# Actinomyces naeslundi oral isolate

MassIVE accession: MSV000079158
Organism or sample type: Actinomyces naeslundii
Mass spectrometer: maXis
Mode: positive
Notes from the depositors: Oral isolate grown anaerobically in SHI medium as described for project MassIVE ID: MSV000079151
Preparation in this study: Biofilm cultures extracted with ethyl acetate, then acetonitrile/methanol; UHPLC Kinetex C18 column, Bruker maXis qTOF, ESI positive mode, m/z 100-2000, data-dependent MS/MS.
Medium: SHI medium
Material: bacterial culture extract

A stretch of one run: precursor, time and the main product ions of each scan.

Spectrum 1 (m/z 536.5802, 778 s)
m/z | 282.2817 | 282.3095 | 284.2902 | 285.3003 | 285.9651 | 299.3098 | 471.3557 | 496.8600 | 520.5813 | 536.5749
norm. int. | 157 | 114 | 153 | 74 | 64 | 62 | 60 | 62 | 80 | 999

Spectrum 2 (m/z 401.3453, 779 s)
m/z | 115.9648 | 145.1024 | 147.0805 | 151.1095 | 184.0812 | 351.0027 | 357.9970 | 368.0046 | 381.7563 | 401.3401
norm. int. | 68 | 73 | 69 | 71 | 70 | 71 | 130 | 69 | 73 | 999

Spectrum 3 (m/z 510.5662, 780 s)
m/z | 244.9799 | 282.3203 | 286.3177 | 303.9725 | 392.9741 | 417.8555 | 421.2961 | 425.8342 | 492.5470 | 510.5597
norm. int. | 154 | 293 | 253 | 111 | 109 | 109 | 107 | 140 | 107 | 999

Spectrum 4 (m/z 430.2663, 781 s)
m/z | 96.0747 | 151.1266 | 158.9610 | 183.0027 | 205.9905 | 226.9525 | 358.3068 | 359.3066 | 428.4225 | 430.2599
norm. int. | 137 | 130 | 197 | 139 | 137 | 344 | 999 | 332 | 114 | 193

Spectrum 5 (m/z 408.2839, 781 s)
m/z | 95.0882 | 105.0004 | 109.0991 | 312.0370 | 319.2989 | 320.3040 | 336.3255 | 337.3284 | 372.1893 | 396.2674
norm. int. | 252 | 148 | 224 | 152 | 919 | 248 | 999 | 375 | 154 | 244

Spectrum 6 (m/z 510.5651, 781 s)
m/z | 130.1569 | 163.0145 | 282.3177 | 285.3059 | 354.3365 | 453.7944 | 492.5445 | 508.5764 | 508.7615 | 510.5599
norm. int. | 116 | 144 | 169 | 108 | 108 | 133 | 119 | 197 | 118 | 999

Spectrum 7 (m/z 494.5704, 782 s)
m/z | 134.9999 | 197.1276 | 226.9615 | 242.2818 | 270.3173 | 336.8019 | 458.2951 | 477.3390 | 477.4589 | 494.5645
norm. int. | 38 | 30 | 35 | 61 | 56 | 32 | 31 | 35 | 30 | 999

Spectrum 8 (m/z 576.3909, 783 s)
m/z | 199.0940 | 217.9326 | 221.1289 | 226.1796 | 327.2431 | 336.3224 | 536.5600 | 573.3499 | 573.8521 | 576.3851
norm. int. | 29 | 27 | 29 | 40 | 27 | 38 | 31 | 28 | 28 | 999

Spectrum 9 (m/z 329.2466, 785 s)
m/z | 201.1888 | 222.8666 | 241.2038 | 264.8968 | 285.2767 | 286.2786 | 290.1400 | 304.9901 | 313.1314 | 327.2249
norm. int. | 394 | 365 | 459 | 350 | 875 | 547 | 481 | 452 | 467 | 999

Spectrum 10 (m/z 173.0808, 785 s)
m/z | 116.9678 | 121.0887 | 132.9692 | 135.1004 | 148.1106 | 157.0832 | 159.0872 | 160.1004 | 173.0786
norm. int. | 87 | 66 | 112 | 100 | 72 | 79 | 92 | 72 | 999

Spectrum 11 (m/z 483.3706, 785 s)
m/z | 151.9842 | 189.0037 | 367.2835 | 418.2463 | 420.2471 | 463.9149 | 480.3546 | 480.5597 | 481.3427 | 483.3650
norm. int. | 105 | 102 | 90 | 95 | 110 | 104 | 122 | 87 | 124 | 999

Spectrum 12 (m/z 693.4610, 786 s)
m/z | 185.0790 | 211.0963 | 303.1647 | 341.1733 | 404.9069 | 405.2033 | 549.5283 | 691.4089 | 691.4586 | 693.4531
norm. int. | 169 | 171 | 179 | 149 | 151 | 188 | 154 | 317 | 218 | 999

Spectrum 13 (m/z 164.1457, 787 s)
m/z | 120.0818 | 124.0878 | 128.9632 | 134.0970 | 135.1044 | 136.1105 | 149.1197 | 150.1327 | 162.1266 | 164.1442
norm. int. | 65 | 40 | 41 | 241 | 529 | 48 | 186 | 48 | 58 | 999

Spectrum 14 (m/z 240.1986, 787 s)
m/z | 95.0359 | 125.1269 | 145.1098 | 169.1182 | 181.1634 | 185.1089 | 210.1160 | 222.1899 | 238.1569 | 240.1959
norm. int. | 100 | 93 | 100 | 87 | 104 | 81 | 85 | 144 | 80 | 999

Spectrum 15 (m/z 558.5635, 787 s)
m/z | 150.1258 | 158.9644 | 352.8906 | 416.7990 | 422.8503 | 491.3794 | 532.3441 | 555.3722 | 555.8982 | 558.5584
norm. int. | 104 | 168 | 106 | 140 | 104 | 99 | 106 | 150 | 101 | 999

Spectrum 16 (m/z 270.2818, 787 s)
m/z | 115.9628 | 135.0011 | 152.0653 | 160.1283 | 171.0024 | 184.1084 | 210.1850 | 252.2602 | 264.2560 | 270.2816
norm. int. | 65 | 80 | 97 | 67 | 90 | 91 | 80 | 107 | 74 | 999

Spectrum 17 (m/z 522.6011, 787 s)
m/z | 160.9478 | 166.0909 | 189.1270 | 210.1042 | 229.1979 | 270.9855 | 320.8631 | 388.8470 | 439.2406 | 522.5938
norm. int. | 81 | 107 | 105 | 99 | 87 | 94 | 81 | 81 | 81 | 999

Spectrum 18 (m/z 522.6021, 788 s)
m/z | 138.0567 | 166.0934 | 188.1048 | 233.9130 | 252.8750 | 270.3229 | 311.0081 | 382.3092 | 511.8461 | 522.5967
norm. int. | 84 | 68 | 85 | 71 | 86 | 110 | 68 | 72 | 79 | 999

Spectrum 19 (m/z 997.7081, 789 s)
m/z | 200.9486 | 366.9252 | 413.2026 | 562.8641 | 616.1279 | 666.4833 | 667.4944 | 680.4982 | 725.5491 | 874.5678
norm. int. | 820 | 631 | 683 | 894 | 915 | 673 | 925 | 631 | 999 | 662

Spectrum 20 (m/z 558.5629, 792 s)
m/z | 150.1301 | 184.8841 | 233.0948 | 287.9610 | 294.9360 | 408.3823 | 430.9379 | 471.9739 | 555.3376 | 556.4844
norm. int. | 485 | 999 | 485 | 504 | 514 | 590 | 561 | 628 | 704 | 495

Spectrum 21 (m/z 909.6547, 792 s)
m/z | 175.9537 | 184.0786 | 200.9538 | 291.1205 | 306.8976 | 375.3174 | 477.3373 | 486.9380 | 606.4149 | 909.6489
norm. int. | 58 | 89 | 86 | 50 | 52 | 50 | 56 | 72 | 52 | 999

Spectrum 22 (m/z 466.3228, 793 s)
m/z | 149.0493 | 158.9842 | 186.9898 | 189.1649 | 242.2805 | 244.9581 | 270.9850 | 292.9194 | 452.2693 | 466.3161
norm. int. | 71 | 68 | 74 | 77 | 77 | 105 | 85 | 74 | 74 | 999

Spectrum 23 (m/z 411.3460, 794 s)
m/z | 116.9699 | 129.9866 | 135.0067 | 177.1727 | 226.2065 | 243.9406 | 281.1427 | 298.3499 | 371.9204 | 411.3430
norm. int. | 80 | 69 | 103 | 67 | 77 | 91 | 70 | 67 | 82 | 999

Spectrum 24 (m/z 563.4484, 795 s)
m/z | 90.9804 | 158.9633 | 173.0800 | 195.0971 | 227.9548 | 341.1253 | 438.3102 | 497.3700 | 561.4407 | 563.4423
norm. int. | 140 | 215 | 153 | 293 | 160 | 142 | 169 | 128 | 137 | 999

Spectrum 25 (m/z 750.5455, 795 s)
m/z | 120.9691 | 149.0201 | 200.9516 | 301.1491 | 360.3229 | 413.2678 | 414.2682 | 707.5018 | 747.5506 | 750.5425
norm. int. | 124 | 124 | 134 | 187 | 149 | 999 | 348 | 139 | 114 | 343

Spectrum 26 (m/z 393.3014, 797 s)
m/z | 122.0279 | 148.9036 | 149.0236 | 150.0267 | 150.1374 | 158.9642 | 167.0317 | 200.9509 | 210.1877 | 393.2975
norm. int. | 89 | 74 | 413 | 79 | 76 | 68 | 89 | 79 | 112 | 999

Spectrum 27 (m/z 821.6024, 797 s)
m/z | 184.0739 | 336.9299 | 360.3207 | 515.8834 | 543.5004 | 570.5294 | 759.5458 | 818.6692 | 819.5782 | 821.5935
norm. int. | 39 | 37 | 66 | 37 | 42 | 56 | 46 | 37 | 40 | 999

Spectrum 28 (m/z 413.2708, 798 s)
m/z | 109.1083 | 150.1325 | 200.9546 | 301.1381 | 302.1443 | 396.9769 | 410.4760 | 411.3054 | 411.3396 | 413.2648
norm. int. | 110 | 82 | 82 | 125 | 84 | 75 | 78 | 78 | 134 | 999

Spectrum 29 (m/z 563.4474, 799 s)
m/z | 135.1143 | 158.9627 | 173.0792 | 186.9954 | 195.0976 | 196.1035 | 226.9532 | 362.9462 | 428.8829 | 563.4418
norm. int. | 170 | 159 | 172 | 167 | 316 | 235 | 253 | 175 | 170 | 999

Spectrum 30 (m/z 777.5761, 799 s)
m/z | 150.1545 | 184.0753 | 216.9202 | 226.9495 | 337.1673 | 505.3374 | 558.9189 | 773.5486 | 775.5325 | 777.5657
norm. int. | 45 | 72 | 50 | 48 | 48 | 46 | 49 | 46 | 61 | 999

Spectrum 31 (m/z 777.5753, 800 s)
m/z | 146.9803 | 184.0724 | 199.1333 | 226.9504 | 457.8648 | 725.5514 | 774.5025 | 774.5204 | 775.5107 | 777.5654
norm. int. | 189 | 118 | 106 | 146 | 96 | 106 | 160 | 99 | 106 | 999

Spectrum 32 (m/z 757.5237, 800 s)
m/z | 104.1081 | 184.0749 | 185.0720 | 282.8940 | 295.9005 | 360.3368 | 703.7223 | 753.5869 | 754.5397 | 757.5142
norm. int. | 138 | 863 | 161 | 175 | 140 | 169 | 140 | 149 | 196 | 999

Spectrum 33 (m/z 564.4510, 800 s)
m/z | 90.9748 | 93.0710 | 195.1015 | 196.1012 | 226.9556 | 238.9035 | 301.9114 | 430.9077 | 561.3680 | 564.4448
norm. int. | 250 | 227 | 411 | 250 | 623 | 273 | 273 | 357 | 250 | 999

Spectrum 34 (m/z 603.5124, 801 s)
m/z | 135.0046 | 137.0738 | 150.1266 | 195.1022 | 229.1916 | 265.9602 | 294.2289 | 563.4390 | 601.4143 | 603.5046
norm. int. | 77 | 76 | 131 | 94 | 76 | 121 | 73 | 73 | 131 | 999

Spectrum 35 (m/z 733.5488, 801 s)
m/z | 150.0715 | 184.0750 | 185.0771 | 190.9375 | 270.9786 | 394.2890 | 397.2465 | 729.5677 | 731.6031 | 733.5381
norm. int. | 61 | 275 | 90 | 67 | 73 | 101 | 61 | 68 | 150 | 999

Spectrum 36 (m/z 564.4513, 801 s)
m/z | 158.9644 | 195.0978 | 207.2091 | 226.9525 | 294.9416 | 339.1911 | 343.8915 | 362.9232 | 519.3152 | 564.4434
norm. int. | 147 | 353 | 152 | 184 | 307 | 147 | 158 | 291 | 160 | 999

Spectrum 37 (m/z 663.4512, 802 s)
m/z | 213.0946 | 256.9087 | 287.2488 | 343.1870 | 359.2255 | 407.1967 | 493.2688 | 523.4596 | 661.4526 | 663.4461
norm. int. | 158 | 163 | 156 | 160 | 179 | 167 | 149 | 190 | 235 | 999

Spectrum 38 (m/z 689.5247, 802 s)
m/z | 150.1303 | 200.9498 | 288.1636 | 326.2862 | 488.8631 | 550.4917 | 686.4144 | 687.1471 | 687.4753 | 689.5173
norm. int. | 142 | 73 | 44 | 48 | 90 | 57 | 59 | 47 | 48 | 999

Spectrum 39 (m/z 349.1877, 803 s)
m/z | 162.0503 | 184.0747 | 230.0571 | 236.9266 | 244.8398 | 256.2679 | 264.2756 | 284.1138 | 347.1617 | 349.1829
norm. int. | 119 | 123 | 100 | 91 | 89 | 116 | 123 | 123 | 89 | 999

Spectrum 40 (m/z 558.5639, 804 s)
m/z | 135.0056 | 136.1086 | 150.1287 | 160.0828 | 294.9326 | 420.8878 | 491.9571 | 512.3817 | 555.3583 | 558.5575
norm. int. | 76 | 50 | 73 | 48 | 47 | 59 | 47 | 55 | 48 | 999

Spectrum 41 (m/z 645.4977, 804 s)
m/z | 133.9809 | 173.0801 | 226.9539 | 327.2253 | 359.2149 | 361.2281 | 441.8928 | 643.4478 | 643.5045 | 645.4924
norm. int. | 45 | 49 | 47 | 53 | 61 | 51 | 48 | 111 | 63 | 999

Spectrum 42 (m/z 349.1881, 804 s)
m/z | 132.9164 | 150.1350 | 184.0722 | 185.0790 | 192.9338 | 222.9706 | 234.8970 | 264.2719 | 323.1484 | 347.2063
norm. int. | 627 | 725 | 999 | 402 | 470 | 421 | 441 | 666 | 568 | 431

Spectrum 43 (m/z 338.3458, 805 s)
m/z | 107.0857 | 114.0929 | 123.0856 | 128.1080 | 133.9763 | 156.1390 | 303.3062 | 309.8964 | 321.3115 | 338.3425
norm. int. | 123 | 112 | 125 | 172 | 139 | 116 | 114 | 116 | 339 | 999

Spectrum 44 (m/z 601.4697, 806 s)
m/z | 150.1302 | 195.1034 | 226.8896 | 226.9487 | 362.9227 | 486.7799 | 558.5562 | 559.5747 | 563.4400 | 601.4641
norm. int. | 59 | 50 | 66 | 76 | 50 | 48 | 137 | 141 | 55 | 999

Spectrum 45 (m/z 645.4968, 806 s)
m/z | 158.9655 | 218.8945 | 322.1225 | 343.2240 | 357.2031 | 359.2218 | 422.8828 | 643.4811 | 643.5218 | 645.4877
norm. int. | 169 | 148 | 150 | 160 | 201 | 152 | 152 | 165 | 189 | 999

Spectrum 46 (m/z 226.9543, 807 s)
m/z | 90.9749 | 95.0825 | 111.1181 | 126.9663 | 128.0562 | 142.1601 | 143.9597 | 158.9633 | 168.1567 | 184.2075
norm. int. | 439 | 447 | 704 | 356 | 386 | 764 | 432 | 477 | 379 | 999

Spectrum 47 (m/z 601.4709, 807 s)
m/z | 242.8540 | 314.9864 | 317.2441 | 516.9689 | 558.5535 | 559.5616 | 560.5882 | 563.4781 | 599.8560 | 601.4665
norm. int. | 95 | 112 | 99 | 96 | 168 | 312 | 117 | 158 | 100 | 999

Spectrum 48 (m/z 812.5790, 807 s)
m/z | 135.1020 | 150.1284 | 151.1318 | 184.0724 | 808.5811 | 809.5860 | 810.5714
norm. int. | 99 | 999 | 199 | 155 | 42 | 44 | 46

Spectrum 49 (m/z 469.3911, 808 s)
m/z | 129.9867 | 135.0083 | 242.2902 | 266.9709 | 456.8436 | 466.5289 | 467.3829 | 467.4207 | 467.5334 | 469.3874
norm. int. | 106 | 106 | 94 | 110 | 94 | 133 | 115 | 96 | 138 | 999

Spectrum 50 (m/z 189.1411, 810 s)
m/z | 119.9549 | 134.0960 | 148.1131 | 149.1205 | 149.9449 | 150.1219 | 160.1131 | 161.1144 | 175.1311 | 189.1395
norm. int. | 115 | 623 | 128 | 856 | 122 | 186 | 122 | 220 | 128 | 999

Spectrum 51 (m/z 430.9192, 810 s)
m/z | 90.9787 | 121.0998 | 135.0011 | 158.9607 | 163.1442 | 226.9541 | 227.9672 | 411.3601 | 429.2224 | 429.3751
norm. int. | 118 | 102 | 93 | 143 | 111 | 999 | 93 | 107 | 116 | 231

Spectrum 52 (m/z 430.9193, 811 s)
m/z | 144.0433 | 145.0674 | 158.9640 | 213.0017 | 226.9519 | 229.0623 | 306.1000 | 412.3537 | 429.2776 | 429.3745
norm. int. | 113 | 106 | 104 | 101 | 999 | 99 | 102 | 106 | 113 | 207

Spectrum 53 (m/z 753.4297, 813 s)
m/z | 184.0727 | 243.9439 | 472.8996 | 585.9387 | 685.4336 | 686.4379 | 687.4433 | 707.4976 | 750.5446 | 751.5538
norm. int. | 244 | 75 | 79 | 84 | 999 | 402 | 126 | 75 | 105 | 223

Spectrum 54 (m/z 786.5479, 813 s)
m/z | 122.0982 | 124.0861 | 150.1326 | 184.0742 | 243.9445 | 663.4517 | 685.4422 | 782.5641 | 784.5851 | 786.5395
norm. int. | 338 | 254 | 98 | 236 | 98 | 142 | 175 | 131 | 121 | 999

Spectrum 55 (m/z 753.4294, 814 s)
m/z | 135.0033 | 184.0760 | 226.9511 | 346.9020 | 417.0017 | 685.4315 | 686.4363 | 687.4404 | 750.5345 | 751.5480
norm. int. | 52 | 153 | 76 | 53 | 53 | 999 | 502 | 97 | 104 | 96

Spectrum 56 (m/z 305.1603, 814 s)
m/z | 158.1022 | 232.8578 | 280.0960 | 303.1473
norm. int. | 749 | 999 | 683 | 650

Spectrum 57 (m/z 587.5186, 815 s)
m/z | 184.8900 | 250.1787 | 251.1809 | 251.2085 | 270.9753 | 385.1703 | 453.1968 | 482.8971 | 585.4899 | 587.5103
norm. int. | 58 | 999 | 176 | 60 | 62 | 67 | 63 | 69 | 59 | 110

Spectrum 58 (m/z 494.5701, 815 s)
m/z | 135.0010 | 150.1228 | 172.1336 | 219.1800 | 242.2794 | 270.3149 | 311.8507 | 335.8275 | 408.7925 | 494.5655
norm. int. | 26 | 26 | 27 | 27 | 28 | 44 | 29 | 30 | 25 | 999

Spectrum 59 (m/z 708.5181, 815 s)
m/z | 185.0780 | 439.1997 | 440.2095 | 495.2662 | 496.2658 | 551.3325 | 607.3918 | 663.4470 | 664.4602 | 708.5081
norm. int. | 291 | 300 | 315 | 845 | 392 | 354 | 350 | 999 | 283 | 693

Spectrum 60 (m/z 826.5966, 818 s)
m/z | 158.9667 | 164.1438 | 165.1469 | 226.9502 | 498.9028 | 685.4381 | 686.4403 | 687.4427 | 688.4567 | 823.6072
norm. int. | 83 | 999 | 87 | 84 | 69 | 140 | 103 | 74 | 66 | 62

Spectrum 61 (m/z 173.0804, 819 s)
m/z | 133.0725 | 135.1005 | 145.0722 | 146.0831 | 171.0648 | 171.1611 | 173.0793
norm. int. | 80 | 117 | 134 | 138 | 73 | 130 | 999

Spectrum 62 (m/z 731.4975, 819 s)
m/z | 184.0741 | 587.5336 | 686.4361 | 687.4406 | 688.4412 | 689.4470 | 728.5634 | 728.9750 | 729.5500 | 731.5012
norm. int. | 51 | 47 | 999 | 691 | 170 | 58 | 45 | 55 | 46 | 56

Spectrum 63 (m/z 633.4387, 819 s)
m/z | 160.9704 | 226.9524 | 235.1320 | 239.2452 | 282.1583 | 309.9805 | 430.9132 | 475.3568 | 631.5517 | 633.4341
norm. int. | 137 | 121 | 134 | 132 | 134 | 121 | 173 | 157 | 150 | 999

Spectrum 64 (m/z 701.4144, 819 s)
m/z | 158.9650 | 184.0739 | 186.0794 | 430.9122 | 561.5092 | 663.4413 | 685.5693 | 698.4480 | 699.5720 | 701.4066
norm. int. | 150 | 999 | 123 | 215 | 238 | 133 | 142 | 234 | 256 | 453

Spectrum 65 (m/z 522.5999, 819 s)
m/z | 226.9545 | 232.9824 | 270.3174 | 381.3367 | 388.8703 | 393.2072 | 405.8286 | 459.3847 | 481.3810 | 522.5956
norm. int. | 131 | 122 | 133 | 122 | 133 | 122 | 116 | 116 | 148 | 999

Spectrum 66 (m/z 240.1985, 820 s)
m/z | 110.0938 | 111.0762 | 124.0765 | 125.0925 | 135.0056 | 138.1033 | 139.1132 | 152.1069 | 166.1574 | 240.1973
norm. int. | 53 | 58 | 50 | 125 | 50 | 60 | 55 | 124 | 49 | 999

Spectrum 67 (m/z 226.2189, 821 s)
m/z | 114.9532 | 158.9617 | 170.0796 | 182.9623 | 184.2044 | 185.1087 | 196.1118 | 202.9966 | 224.1996 | 226.2169
norm. int. | 95 | 89 | 97 | 89 | 134 | 86 | 91 | 91 | 97 | 999

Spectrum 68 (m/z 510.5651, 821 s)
m/z | 124.0943 | 129.9912 | 215.1358 | 255.2813 | 258.2802 | 306.8906 | 468.3964 | 481.9835 | 508.5797 | 510.5594
norm. int. | 77 | 80 | 102 | 75 | 104 | 111 | 101 | 81 | 108 | 999

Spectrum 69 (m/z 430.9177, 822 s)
m/z | 90.9748 | 158.9687 | 190.9265 | 226.9506 | 265.9634 | 297.0040 | 311.2922 | 411.4284 | 428.2978 | 429.2786
norm. int. | 109 | 133 | 90 | 999 | 100 | 150 | 86 | 90 | 88 | 90

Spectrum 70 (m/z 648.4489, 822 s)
m/z | 135.0033 | 243.9376 | 270.9720 | 358.2114 | 430.9048 | 489.3693 | 536.5676 | 611.4337 | 645.4440 | 646.4448
norm. int. | 582 | 643 | 652 | 643 | 582 | 921 | 600 | 643 | 930 | 999

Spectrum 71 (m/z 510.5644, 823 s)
m/z | 135.0084 | 254.2847 | 256.2712 | 282.3114 | 286.3086 | 287.1427 | 453.7733 | 492.5524 | 507.3262 | 510.5605
norm. int. | 93 | 81 | 112 | 85 | 90 | 81 | 97 | 138 | 95 | 999

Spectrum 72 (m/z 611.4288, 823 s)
m/z | 200.9532 | 258.1959 | 283.2679 | 336.9293 | 474.9388 | 545.1812 | 565.5632 | 594.3994 | 609.3369 | 611.4214
norm. int. | 404 | 135 | 249 | 141 | 197 | 143 | 133 | 131 | 145 | 999

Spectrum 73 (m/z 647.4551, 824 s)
m/z | 135.0010 | 195.0987 | 245.1857 | 312.1777 | 359.2191 | 611.9260 | 621.4197 | 645.4244 | 645.4393 | 645.4599
norm. int. | 901 | 668 | 422 | 436 | 999 | 436 | 436 | 563 | 661 | 950

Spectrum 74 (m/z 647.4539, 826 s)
m/z | 135.0028 | 195.0977 | 243.9408 | 264.2656 | 359.2255 | 453.3548 | 475.3468 | 489.3510 | 645.4453 | 647.4508
norm. int. | 81 | 72 | 55 | 57 | 127 | 69 | 82 | 127 | 131 | 999

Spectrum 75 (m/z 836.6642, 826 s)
m/z | 166.0651 | 173.0786 | 174.0815 | 184.0737 | 255.9527 | 265.9655 | 430.9147 | 477.9028 | 634.8842 | 836.6600
norm. int. | 116 | 999 | 124 | 370 | 123 | 156 | 164 | 123 | 121 | 612

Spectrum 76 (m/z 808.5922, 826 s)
m/z | 135.1045 | 146.9826 | 150.1279 | 184.0742 | 185.0798 | 263.9163 | 277.8723 | 317.9001 | 806.5659 | 808.5862
norm. int. | 166 | 81 | 999 | 175 | 65 | 45 | 52 | 45 | 75 | 106

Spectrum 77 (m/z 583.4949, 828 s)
m/z | 109.0668 | 135.0017 | 150.1302 | 227.9612 | 243.9386 | 379.9391 | 536.5757 | 537.5674 | 581.4410 | 583.4875
norm. int. | 133 | 253 | 135 | 140 | 163 | 114 | 116 | 137 | 172 | 999

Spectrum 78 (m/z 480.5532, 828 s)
m/z | 158.9668 | 162.0504 | 170.0927 | 201.0930 | 226.9527 | 256.2618 | 256.3064 | 298.3055 | 357.1596 | 480.5488
norm. int. | 161 | 113 | 117 | 134 | 123 | 131 | 115 | 117 | 119 | 999

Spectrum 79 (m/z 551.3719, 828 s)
m/z | 135.1190 | 156.9434 | 236.9330 | 315.0079 | 404.9753 | 414.9968 | 492.5448 | 532.4777 | 549.4397 | 551.3640
norm. int. | 406 | 411 | 381 | 387 | 393 | 411 | 363 | 400 | 793 | 999

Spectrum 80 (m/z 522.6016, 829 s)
m/z | 135.0050 | 135.1237 | 158.9691 | 182.1639 | 249.9265 | 264.2754 | 381.3524 | 456.3208 | 463.8123 | 522.5964
norm. int. | 119 | 67 | 60 | 68 | 66 | 66 | 61 | 59 | 59 | 999

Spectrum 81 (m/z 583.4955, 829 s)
m/z | 135.0050 | 176.9901 | 226.9500 | 456.0020 | 521.5948 | 536.5776 | 537.5690 | 538.5753 | 581.5036 | 583.4909
norm. int. | 250 | 137 | 235 | 143 | 165 | 357 | 186 | 143 | 156 | 999

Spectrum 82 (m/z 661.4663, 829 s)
m/z | 206.8628 | 318.8911 | 355.1839 | 357.2050 | 439.1880 | 440.1962 | 489.3448 | 495.2629 | 659.4874 | 661.4657
norm. int. | 132 | 132 | 153 | 315 | 199 | 134 | 163 | 185 | 183 | 999

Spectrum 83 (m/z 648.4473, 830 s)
m/z | 226.9532 | 353.9247 | 361.2182 | 362.2549 | 410.8527 | 628.4442 | 645.4393 | 645.4496 | 646.1693 | 648.4437
norm. int. | 83 | 79 | 118 | 77 | 79 | 77 | 194 | 129 | 94 | 999

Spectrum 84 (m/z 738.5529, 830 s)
m/z | 135.0009 | 163.1467 | 218.9150 | 226.9474 | 270.9754 | 484.3223 | 601.5319 | 736.5093 | 736.5415 | 738.5493
norm. int. | 58 | 58 | 58 | 100 | 53 | 117 | 58 | 60 | 78 | 999

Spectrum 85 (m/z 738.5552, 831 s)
m/z | 135.0050 | 192.9695 | 226.9496 | 262.9472 | 270.9810 | 303.1959 | 484.3340 | 734.0776 | 737.0067 | 738.5453
norm. int. | 76 | 50 | 56 | 69 | 53 | 51 | 59 | 50 | 54 | 999

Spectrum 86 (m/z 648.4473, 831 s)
m/z | 176.9900 | 200.9534 | 359.2166 | 362.9168 | 444.9226 | 515.9004 | 601.4410 | 627.7612 | 645.4498 | 648.4403
norm. int. | 118 | 184 | 155 | 159 | 125 | 231 | 135 | 151 | 127 | 999

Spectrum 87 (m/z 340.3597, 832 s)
m/z | 102.0924 | 116.1106 | 130.1206 | 135.0069 | 158.1548 | 228.2315 | 270.9745 | 338.1913 | 338.3418 | 340.3586
norm. int. | 61 | 34 | 33 | 84 | 34 | 29 | 28 | 30 | 106 | 999

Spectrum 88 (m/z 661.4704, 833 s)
m/z | 155.1079 | 195.0975 | 244.9706 | 359.2222 | 405.2195 | 467.3722 | 489.3514 | 490.3629 | 659.4762 | 661.4622
norm. int. | 95 | 91 | 85 | 96 | 104 | 153 | 157 | 130 | 88 | 999

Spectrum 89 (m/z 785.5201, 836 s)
m/z | 158.9706 | 175.9670 | 184.0697 | 243.9409 | 287.2423 | 298.1475 | 432.9194 | 435.0421 | 499.2678 | 719.8645
norm. int. | 999 | 828 | 986 | 854 | 789 | 868 | 881 | 907 | 868 | 815

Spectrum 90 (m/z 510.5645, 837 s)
m/z | 254.2844 | 256.2631 | 282.3181 | 286.3137 | 296.3289 | 462.4202 | 492.5443 | 507.7344 | 508.5475 | 510.5592
norm. int. | 330 | 138 | 100 | 132 | 83 | 66 | 64 | 76 | 830 | 999

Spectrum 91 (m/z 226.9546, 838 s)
m/z | 90.9785 | 116.0463 | 116.9528 | 128.1486 | 128.9677 | 142.1623 | 184.1003 | 184.2018 | 185.2118 | 195.0933
norm. int. | 568 | 607 | 754 | 656 | 480 | 558 | 666 | 999 | 744 | 539

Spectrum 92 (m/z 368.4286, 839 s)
m/z | 107.9639 | 159.1199 | 170.1498 | 184.8869 | 212.2008 | 301.2827 | 310.3135 | 321.8619 | 366.3737 | 368.4238
norm. int. | 52 | 51 | 48 | 61 | 50 | 49 | 55 | 59 | 59 | 999

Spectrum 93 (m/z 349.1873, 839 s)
m/z | 129.9884 | 221.9707 | 225.0558 | 264.2722 | 303.2307 | 306.2950 | 318.1594 | 341.9680 | 347.1954 | 349.1838
norm. int. | 113 | 77 | 119 | 87 | 75 | 113 | 85 | 92 | 75 | 999

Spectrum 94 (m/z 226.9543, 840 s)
m/z | 95.0864 | 111.1153 | 117.9602 | 142.1602 | 147.0880 | 158.9610 | 170.1525 | 183.0945 | 184.2028 | 209.0124
norm. int. | 862 | 807 | 807 | 726 | 822 | 999 | 835 | 739 | 862 | 822

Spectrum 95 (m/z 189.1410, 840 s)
m/z | 106.9057 | 117.9558 | 134.0969 | 135.1011 | 149.1193 | 159.0974 | 161.1095 | 163.0884 | 174.1397 | 189.1396
norm. int. | 96 | 89 | 689 | 105 | 580 | 95 | 97 | 110 | 109 | 999

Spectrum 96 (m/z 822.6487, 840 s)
m/z | 135.0061 | 203.0678 | 265.9672 | 273.1784 | 314.9990 | 329.9710 | 423.9151 | 600.9000 | 788.5143 | 822.6395
norm. int. | 237 | 112 | 148 | 128 | 121 | 109 | 112 | 114 | 112 | 999

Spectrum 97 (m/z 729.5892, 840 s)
m/z | 158.9996 | 159.9647 | 205.1319 | 216.0832 | 226.9531 | 577.5106 | 587.5261 | 685.4307 | 727.4847 | 727.5673
norm. int. | 504 | 488 | 495 | 504 | 797 | 542 | 999 | 867 | 968 | 495

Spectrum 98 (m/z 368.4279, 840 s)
m/z | 119.0868 | 150.9361 | 232.1053 | 298.9935 | 301.2242 | 302.2198 | 326.3298 | 327.2184 | 328.2380 | 368.4243
norm. int. | 123 | 139 | 118 | 108 | 127 | 125 | 114 | 112 | 116 | 999

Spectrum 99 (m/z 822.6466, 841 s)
m/z | 106.9613 | 129.9891 | 135.0031 | 216.9239 | 226.9588 | 520.1464 | 559.8564 | 786.0161 | 819.5351 | 822.6409
norm. int. | 85 | 82 | 87 | 85 | 79 | 93 | 102 | 79 | 81 | 999

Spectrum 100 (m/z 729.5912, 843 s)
m/z | 150.1291 | 175.1075 | 226.9502 | 262.1768 | 270.9783 | 481.3814 | 507.2954 | 686.4429 | 726.5740 | 729.5834
norm. int. | 198 | 118 | 195 | 111 | 110 | 128 | 113 | 152 | 123 | 999
